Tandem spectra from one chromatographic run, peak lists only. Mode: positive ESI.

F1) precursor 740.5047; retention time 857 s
101.102 7
117.090 10
157.103 9
175.136 11
344.891 6
380.757 7
438.280 13
438.784 8
447.295 7
458.287 6
491.317 6
496.329 9
497.323 6
518.333 10
576.380 11
613.925 8
670.456 6
686.795 16
687.133 12
687.479 15
737.482 8
740.501 100

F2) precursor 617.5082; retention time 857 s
204.969 18
241.080 15
247.901 13
287.952 16
309.944 18
321.238 74
322.249 21
323.247 15
331.957 41
351.961 14
373.965 25
381.168 14
393.970 33
403.222 15
411.997 16
413.973 22
455.984 36
475.987 40
477.994 43
540.007 35
558.017 24
617.508 100

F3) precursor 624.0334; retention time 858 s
477.988 6
540.005 14
622.028 100

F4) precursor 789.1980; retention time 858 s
251.190 8
303.166 8
380.232 8
393.226 10
431.260 8
460.736 8
475.310 10
583.406 13
641.447 10
679.455 10
686.461 10
706.143 10
721.339 8
731.471 13
735.808 11
740.827 8
750.993 10
751.244 8
786.556 12
787.518 15
787.632 8
789.200 100

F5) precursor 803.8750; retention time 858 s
101.072 9
175.132 14
247.826 12
273.178 11
380.252 10
387.991 11
389.271 11
391.208 12
400.282 10
409.271 11
446.288 10
493.663 10
621.900 10
688.464 11
704.003 11
715.226 10
715.897 12
761.998 10
767.781 10
801.544 17
802.290 13
803.878 100

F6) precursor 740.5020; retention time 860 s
117.094 7
268.139 3
357.221 4
375.237 5
410.266 3
415.260 4
438.310 5
447.287 5
451.326 3
467.307 5
489.322 5
505.353 4
527.810 5
539.002 3
682.441 3
682.781 7
683.133 6
686.801 5
687.147 5
724.491 3
736.851 4
740.502 100

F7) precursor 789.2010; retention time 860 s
99.079 14
231.199 6
407.911 7
453.285 6
482.343 6
608.061 7
627.406 6
685.449 9
707.471 9
710.826 6
710.969 7
711.489 7
736.185 7
750.481 12
757.536 7
769.859 7
785.506 9
786.276 7
786.543 8
787.036 8
787.546 12
789.199 100

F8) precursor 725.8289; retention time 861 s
233.180 5
255.157 5
302.219 5
380.245 6
380.737 6
389.249 5
390.238 5
400.262 6
409.260 6
409.762 12
438.289 6
447.297 8
458.032 5
505.332 7
621.405 6
679.463 6
689.943 5
706.152 8
706.481 9
708.488 5
723.056 5
725.826 100

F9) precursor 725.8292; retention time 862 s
175.131 5
371.237 6
380.246 5
389.252 7
409.271 6
414.003 5
447.293 6
467.316 5
496.829 7
505.329 5
525.342 6
667.458 9
667.790 6
668.437 5
668.481 4
670.953 5
681.449 6
682.232 4
686.211 7
706.476 9
713.689 4
725.827 100

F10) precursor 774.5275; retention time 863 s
264.165 7
367.225 7
374.730 7
433.039 7
447.289 10
453.791 7
511.331 8
535.354 7
552.349 7
583.399 9
682.493 7
716.511 7
720.824 10
721.146 10
721.815 7
771.027 7
771.195 7
771.237 7
771.591 8
772.195 8
772.786 8
774.528 100

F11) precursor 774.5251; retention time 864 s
153.077 5
313.188 5
357.233 5
357.722 5
408.020 5
409.257 5
447.942 6
512.333 5
538.651 6
651.426 6
679.469 6
710.683 6
721.497 8
725.811 5
726.168 8
729.237 6
732.483 6
735.749 6
757.996 8
772.510 7
772.790 6
774.524 100

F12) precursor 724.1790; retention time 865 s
157.104 86
186.121 80
233.180 62
313.207 57
342.223 52
380.242 85
380.744 70
389.249 73
409.270 86
438.284 84
458.811 60
487.328 65
497.330 58
525.345 54
554.363 100
554.879 55
583.388 51
613.406 62
641.431 59
720.825 93
721.161 52
721.491 82

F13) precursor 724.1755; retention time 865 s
117.089 43
175.135 43
186.122 47
255.153 30
351.719 28
371.242 25
380.242 25
389.253 37
390.258 27
409.261 42
438.279 100
447.292 50
467.310 84
496.818 28
525.845 35
554.369 36
583.385 26
679.458 33
720.817 24
721.152 55
721.489 69
721.970 30

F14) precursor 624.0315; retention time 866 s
477.987 5
540.005 12
622.029 100

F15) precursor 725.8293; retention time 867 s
186.124 2
380.745 2
389.254 2
409.263 4
437.778 2
438.285 4
438.803 2
458.319 2
467.309 3
487.317 2
496.327 2
505.340 3
554.867 3
561.370 2
564.365 2
583.382 2
632.426 2
667.464 2
679.462 3
723.486 3
724.277 2
725.828 100

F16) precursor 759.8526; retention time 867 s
182.028 10
273.185 8
327.205 9
389.260 13
409.762 9
433.288 11
453.278 11
492.660 11
524.382 9
563.378 10
706.148 24
706.493 15
706.801 21
717.947 9
740.168 18
740.508 11
744.213 12
751.501 10
755.526 9
756.807 9
758.014 10
759.851 100

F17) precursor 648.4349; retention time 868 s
150.976 18
155.107 15
157.104 17
188.090 16
244.177 14
327.222 39
351.225 16
367.202 14
373.245 18
409.754 16
429.383 22
431.016 14
443.949 17
460.300 16
475.318 26
479.284 14
621.424 18
627.167 18
644.121 16
645.193 16
645.683 18
648.433 100

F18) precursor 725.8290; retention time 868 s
157.125 2
197.114 2
233.173 3
389.252 2
409.265 3
409.767 3
438.309 2
438.785 2
447.291 2
467.303 4
467.809 4
496.326 3
505.321 2
525.855 4
554.365 2
555.370 2
563.373 3
621.416 2
679.465 5
722.484 2
723.729 2
725.828 100

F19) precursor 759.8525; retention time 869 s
390.276 7
409.263 9
409.754 7
417.920 7
446.768 7
466.783 7
519.340 7
592.410 7
605.411 7
622.417 7
624.370 7
680.458 7
706.136 24
706.473 13
706.810 15
707.153 13
721.505 7
747.475 7
756.288 7
757.519 10
757.984 8
759.852 100

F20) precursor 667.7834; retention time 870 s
117.089 16
132.006 17
149.051 16
243.146 16
293.159 17
371.239 20
409.271 21
429.287 16
432.278 18
495.306 18
506.320 17
537.557 17
540.375 18
576.385 17
583.401 38
622.011 18
629.158 17
641.443 20
648.113 19
663.966 17
665.631 20
667.782 100

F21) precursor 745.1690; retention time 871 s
325.210 10
372.238 13
483.813 10
496.833 13
505.331 13
554.391 10
555.858 9
686.796 17
687.142 13
687.466 11
688.554 10
725.500 26
725.821 27
726.147 21
729.229 10
731.480 9
741.193 10
741.892 11
742.765 10
743.079 11
743.224 13
745.176 100

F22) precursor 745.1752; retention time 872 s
133.083 7
389.254 8
400.271 7
445.788 7
467.307 11
505.331 7
525.354 7
671.114 6
687.143 9
687.463 9
725.490 16
725.834 13
726.157 7
726.480 9
730.870 6
731.268 8
738.481 6
741.708 6
742.492 6
743.281 7
743.484 8
745.173 100

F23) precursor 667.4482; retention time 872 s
108.085 17
175.121 19
184.883 17
259.939 18
265.270 16
379.275 16
390.244 18
409.275 19
410.267 16
446.936 17
467.300 24
525.372 17
548.018 17
563.836 18
622.029 18
623.032 19
648.088 18
649.675 21
663.849 21
664.110 17
664.567 18
667.444 100

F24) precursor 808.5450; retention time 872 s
205.128 10
206.141 11
345.786 11
383.247 12
458.820 10
475.809 11
496.352 11
511.897 12
591.902 10
735.580 10
750.994 11
755.167 11
764.014 11
766.282 11
784.554 10
791.274 11
791.784 11
804.558 12
804.790 10
806.025 15
806.117 12
808.547 100

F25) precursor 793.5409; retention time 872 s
215.147 24
351.244 28
408.801 36
436.272 31
438.283 24
503.663 28
684.128 24
739.633 26
740.829 27
741.505 46
743.720 25
751.491 23
754.252 26
754.483 44
774.862 24
789.549 36
791.021 25
791.278 33
791.557 34
791.897 24
792.033 26
793.535 100

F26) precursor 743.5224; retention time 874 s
157.107 39
233.172 41
389.258 33
402.276 27
409.759 44
447.289 62
496.323 34
513.686 28
525.354 30
525.847 30
553.220 27
563.383 33
583.382 39
679.457 30
680.453 29
687.136 39
725.818 27
740.164 61
740.502 84
740.829 100
741.171 63
741.495 27

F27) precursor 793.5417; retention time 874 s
117.091 11
157.101 12
190.905 14
244.062 12
339.853 11
398.743 11
432.294 11
597.104 11
695.953 12
733.988 11
740.167 12
740.508 12
758.495 19
774.203 12
775.676 16
789.542 18
790.189 23
790.277 19
790.849 11
791.263 19
791.526 16
793.541 100

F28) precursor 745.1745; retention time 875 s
166.092 4
313.196 3
380.750 5
389.251 4
409.263 4
410.269 3
438.282 3
447.290 5
496.820 4
554.853 3
563.373 3
661.447 3
679.475 3
680.467 3
725.833 3
726.157 3
729.981 3
737.489 4
741.500 3
743.056 3
743.505 7
745.174 100

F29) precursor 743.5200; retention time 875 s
215.145 77
351.217 60
389.246 86
409.303 42
432.236 46
438.278 46
467.799 69
496.323 61
525.350 47
679.460 52
680.968 49
699.471 57
740.171 62
740.247 71
740.500 100
741.178 47
741.474 57
741.794 46

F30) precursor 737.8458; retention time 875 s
175.130 29
233.170 36
389.250 32
408.261 34
438.283 34
438.776 32
447.289 34
467.298 41
525.843 26
554.889 31
561.362 33
583.391 33
623.404 26
642.431 33
670.425 28
696.465 29
699.938 33
735.069 27
735.490 57
735.547 28
735.825 100
736.161 32

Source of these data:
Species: Homo sapiens
MS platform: maXis
Study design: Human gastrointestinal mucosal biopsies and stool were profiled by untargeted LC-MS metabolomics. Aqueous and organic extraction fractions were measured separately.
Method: aqueous extract, maXis
Material: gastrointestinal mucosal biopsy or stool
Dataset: Human dataset
